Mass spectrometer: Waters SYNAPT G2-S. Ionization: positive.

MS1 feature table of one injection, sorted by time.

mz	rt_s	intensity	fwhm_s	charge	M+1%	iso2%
245.100	652	1.2e3	234	-	-	-
691.489	652	7.0e2	25	-	-	-
610.187	652	5.8e2	43	-	-	-
234.893	652	5.2e2	106	-	-	-
776.792	652	5.0e2	56	-	-	-
786.812	652	4.4e2	36	-	-	-
178.134	652	4.3e2	189	-	-	-
421.145	652	3.5e2	28	-	-	-
353.077	652	2.9e2	53	-	-	-
838.831	652	2.9e2	56	-	-	-
126.089	652	2.8e2	28	-	-	-
299.111	652	2.6e2	16	-	-	-
165.113	657	6.8e2	150	-	-	-
255.121	657	6.5e2	93	-	-	-
195.124	657	5.4e2	12	-	-	-
817.659	657	4.7e2	124	-	-	-
333.335	657	4.6e2	182	-	-	-
771.607	657	4.5e2	77	-	-	-
286.951	657	4.2e2	149	-	-	-
684.200	657	4.1e2	77	-	-	-
251.125	657	4.1e2	133	-	-	-
174.102	657	3.9e2	129	-	-	-
191.129	657	3.9e2	68	-	-	-
218.920	657	3.8e2	209	-	-	-
435.167	657	3.4e2	20	-	-	-
745.592	657	3.3e2	28	-	-	-
171.063	657	2.9e2	32	-	-	-
399.247	657	2.8e2	68	-	-	-
199.094	657	2.4e2	23	-	-	-
221.165	657	2.3e2	16	-	-	-
257.099	657	1.9e2	36	-	-	-
174.938	660	1.3e3	109	-	-	-
138.103	660	1.2e3	231	-	-	-
167.082	660	6.6e2	45	-	-	-
343.172	660	4.6e2	246	-	-	-
614.808	660	4.5e2	73	-	-	-
151.087	660	4.3e2	177	-	-	-
308.207	660	4.2e2	68	-	-	-
750.781	660	4.0e2	72	-	-	-
282.279	660	3.6e2	40	-	-	-
